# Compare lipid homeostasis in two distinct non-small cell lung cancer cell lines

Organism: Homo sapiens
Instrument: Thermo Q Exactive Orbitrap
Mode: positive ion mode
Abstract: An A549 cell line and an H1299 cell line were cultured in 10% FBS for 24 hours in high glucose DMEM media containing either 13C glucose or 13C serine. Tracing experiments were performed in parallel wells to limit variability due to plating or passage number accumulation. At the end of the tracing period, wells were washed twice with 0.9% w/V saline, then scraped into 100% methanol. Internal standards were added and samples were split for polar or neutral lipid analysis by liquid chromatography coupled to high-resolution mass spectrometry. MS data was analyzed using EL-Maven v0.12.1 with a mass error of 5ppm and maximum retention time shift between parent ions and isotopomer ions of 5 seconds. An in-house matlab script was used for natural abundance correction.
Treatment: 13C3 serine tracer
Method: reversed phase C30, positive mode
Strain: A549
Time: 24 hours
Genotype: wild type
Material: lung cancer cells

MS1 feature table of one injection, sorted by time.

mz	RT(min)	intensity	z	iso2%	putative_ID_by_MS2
701.6220	1.03	5.8e6	1	-
406.2808	1.03	1.1e6	1	-
253.2393	1.03	9.9e5	1	-
210.1967	1.61	9.7e5	-	-	C12H24N3+
675.4760	1.77	1.8e6	2	-
617.4340	1.77	1.5e6	2	-
704.4968	1.77	1.5e6	2	-
661.4599	1.77	1.2e6	2	-
588.4136	1.77	1.1e6	2	-
595.4214	1.77	1.0e6	2	-
559.3918	1.77	1.0e6	2	-
537.3793	1.77	9.9e5	2	-
648.4534	1.77	9.7e5	1	-
639.4469	1.77	9.3e5	2	-
240.1805	1.79	2.8e6	1	-	C10H22O5 [M+NH4]+
284.2067	1.79	1.8e6	-	-
733.5180	1.79	1.5e6	2	-
631.4500	1.79	1.5e6	1	-
560.4006	1.79	1.5e6	1	-
662.4689	1.79	1.4e6	1	-
604.4269	1.79	1.4e6	1	-
516.3742	1.79	1.3e6	1	-
502.3587	1.79	1.3e6	1	-
602.4296	1.79	1.3e6	2	-
573.4081	1.79	1.3e6	2	-
660.4706	1.79	1.2e6	2	-
618.4431	1.79	1.2e6	1	-
400.2905	1.79	1.2e6	-	-	C18H42NO8+
444.3168	1.79	1.2e6	1	-	C20H46NO9+
546.3851	1.79	1.2e6	1	-
706.4949	1.79	1.2e6	1	24
719.5021	1.79	1.1e6	2	-
762.5393	1.79	1.1e6	2	-
223.1541	1.79	1.1e6	-	-
544.3876	1.79	1.1e6	2	-
764.5368	1.79	1.0e6	1	-
777.5445	1.79	1.0e6	2	-
748.5247	1.79	1.0e6	2	-
711.5059	1.79	9.8e5	2	-
624.4423	1.79	9.7e5	2	-
515.3661	1.79	9.5e5	2	-
566.4004	1.79	9.4e5	2	-
345.0869	1.80	8.5e6	1	-
226.1801	1.80	6.8e6	1	-
244.1907	1.80	3.5e6	1	-	C13H26NO3+
685.6245	1.80	2.2e6	1	-
458.3324	1.80	1.5e6	1	-
414.3062	1.80	1.3e6	1	-	C19H44NO8+
689.4925	1.80	1.3e6	2	-
718.5130	1.80	1.2e6	2	-
574.4168	1.80	1.2e6	1	-
720.5112	1.80	1.1e6	1	-
616.4434	1.80	1.1e6	3	-
587.4244	1.80	1.0e6	2	-
740.5276	1.80	9.9e5	2	-
289.2484	1.80	9.6e5	-	-	C15H33N2O3+
791.5608	1.80	9.6e5	2	-
529.3820	1.80	9.6e5	2	-
701.6194	1.82	1.3e7	1	12
472.3479	1.83	1.1e6	1	-
681.6507	1.84	6.1e6	1	11	C42H85N2O4+
730.6825	1.87	1.5e6	1	8
746.6773	1.89	6.7e6	1	13
432.2381	1.89	2.0e6	1	-
228.1958	1.90	2.2e6	1	-	C13H26NO2+
540.3322	1.90	1.0e6	1	-
293.1088	1.90	9.7e5	1	-
304.2997	1.92	6.4e6	1	-	C21H38N [M]+
406.2799	1.92	1.8e6	-	-
279.0933	1.93	2.6e7	1	2
315.1225	1.98	1.8e6	1	-
337.1044	1.98	1.6e6	1	-
360.1803	2.01	1.4e7	1	3
346.1647	2.01	2.4e6	1	-
297.2033	2.13	1.1e6	-	-
448.2906	2.14	9.6e5	-	-
388.2117	2.23	6.5e6	1	-
332.3311	2.28	4.6e6	1	3	C23H42N [M]+
429.2821	2.28	1.1e6	-	-
256.2271	2.30	1.5e6	1	-	C15H30NO2+
267.1720	2.40	1.5e6	1	-	C12H27O4P [M+H]+
228.1956	2.66	1.8e6	1	1	C13H26NO2+
255.2431	2.66	1.3e6	1	1	C15H31N2O+
375.3581	2.66	1.3e6	1	-
270.2427	2.67	2.5e6	1	-	C16H32NO2+
682.3640	4.50	2.5e6	1	9
360.3108	5.54	9.1e6	1	3
315.2529	5.54	2.9e6	-	-	Dibutyl sebacate, C18H34O4 [M+H]+
346.2951	5.54	1.0e6	1	-
436.3418	11.80	1.4e7	1	-
391.2838	11.80	5.7e6	1	-
416.3730	12.03	1.7e7	1	4
402.3574	12.03	1.4e6	1	3
371.3151	12.04	3.7e6	1	3	Di(2-ethylhexyl) adipate, C22H42O4 [M+H]+
762.6709	12.32	1.7e6	1	-
381.2970	12.39	2.0e6	1	3
812.7061	12.45	9.9e5	-	-
811.7028	12.48	1.8e6	-	-
745.6585	12.51	1.2e6	-	-
703.6247	12.54	8.8e6	-	-
683.6098	12.54	1.5e6	-	-
701.6184	12.57	6.7e7	1	-
746.6763	12.57	6.3e7	1	13
732.6608	12.57	4.9e6	1	-
760.6925	12.57	2.8e6	1	11
723.6003	12.57	2.3e6	1	14
774.7073	12.57	1.3e6	-	-
704.6280	12.58	1.5e6	1	-
665.5940	12.58	1.2e6	1	-
682.6530	12.66	2.5e7	-	-
684.6589	12.67	1.0e6	1	-
681.6501	12.70	5.3e7	-	-	C42H85N2O4+
683.6560	12.70	5.9e6	-	-
726.7083	12.70	1.1e6	-	-
791.7341	12.76	1.4e6	-	-
534.3705	12.85	1.1e6	-	-
732.6608	13.57	9.5e6	1	-
727.7116	13.57	1.5e6	1	-
701.6185	13.59	1.7e8	1	-
704.6286	13.59	4.3e6	-	-
666.5980	13.59	1.6e6	-	-
665.5945	13.65	3.2e6	-	-
746.6767	13.66	1.3e8	1	14
681.6503	13.66	1.2e8	1	11	C42H85N2O4+
703.6250	13.66	2.3e7	-	-
684.6591	13.73	2.4e6	-	-
734.6675	13.75	1.3e6	-	-
726.7086	13.93	2.6e6	-	-
486.4303	13.98	1.2e6	-	-
729.6496	14.03	2.9e6	1	14
760.6928	14.06	6.3e6	1	-
811.7028	14.08	2.5e6	1	20
791.7342	14.08	1.9e6	1	19
477.4178	14.09	3.0e6	1	-
709.6807	14.11	1.2e6	1	15	C44H89N2O4+
432.3600	14.13	2.3e6	1	-
338.3414	14.18	1.5e6	1	-	C22H44NO+
745.6579	14.19	4.0e6	-	-
578.3967	14.19	1.5e6	1	-
759.6717	14.21	1.6e6	-	-
723.6004	14.22	9.7e6	1	13
562.4019	14.29	1.5e6	1	-
730.6530	14.57	3.4e6	-	-
784.5254	14.57	1.2e6	1	39
729.6501	14.62	7.2e6	-	-
731.6559	14.62	9.8e5	-	-
774.7080	14.64	6.6e6	1	16
744.6619	14.64	2.1e6	-	-
464.3734	14.66	3.4e6	1	5
709.6812	14.68	2.8e6	1	13	C44H89N2O4+
700.6074	14.68	1.1e6	-	-
699.6038	14.72	2.1e6	-	-
419.3154	14.74	1.7e6	-	-	C26H43O4+
443.3883	15.05	1.1e6	1	10	C30H51O2+
381.3150	15.08	3.0e6	1	6	C27H41O+
437.3414	15.31	1.6e6	1	-	C30H45O2+
774.5644	15.38	9.8e5	-	-
784.5253	15.40	1.8e6	1	39
472.4360	15.57	1.7e6	1	-
717.6136	15.60	2.3e6	-	-
448.2902	15.75	1.4e6	1	-
406.2796	15.76	2.8e6	-	-	C20H40NO7+
366.3729	15.76	1.6e6	1	-	C24H48NO+
718.6171	15.76	1.1e6	-	-
613.2717	15.76	1.0e6	1	-
702.6490	15.85	1.9e7	1	14
657.5931	15.85	1.7e7	1	11
639.5815	15.85	1.2e6	1	16
815.5578	15.88	1.4e6	1	-
834.5393	15.88	9.9e5	-	-
637.6243	15.90	7.1e6	1	10	C40H81N2O3+
812.5568	15.95	8.6e6	1	39
838.5727	15.95	1.7e6	1	40
895.6480	15.95	1.3e6	1	20
667.6113	15.95	9.3e5	-	-
678.5074	16.05	2.1e6	1	12	PC 28:0, C36H72NO8P [M+H]+
702.6495	16.14	5.7e7	1	13
732.6608	16.14	4.6e6	-	-
688.6350	16.14	4.5e6	1	12
657.5930	16.16	5.0e7	1	12	C42H77N2O3+
639.5811	16.16	3.6e6	1	11
704.6292	16.16	2.3e6	-	-
679.5755	16.16	1.7e6	1	-
637.6243	16.17	2.1e7	1	9	C40H81N2O3+
836.6375	16.17	2.4e6	-	-
531.4079	16.19	3.4e6	1	6
576.4658	16.19	1.8e6	1	-
777.5834	16.19	1.7e6	1	8
776.5799	16.23	4.4e6	-	-
592.4607	16.29	1.3e6	1	-
717.6149	16.34	2.1e6	-	-
704.5224	16.34	1.3e6	1	-
728.6667	16.43	1.6e7	1	-
714.6516	16.43	1.4e6	1	-
683.6092	16.44	1.5e7	1	-
663.6401	16.44	5.1e6	-	-
666.5988	16.44	1.4e6	-	-
855.6534	16.46	2.6e6	1	15
837.6412	16.46	1.6e6	1	11
877.6358	16.49	1.5e6	1	-
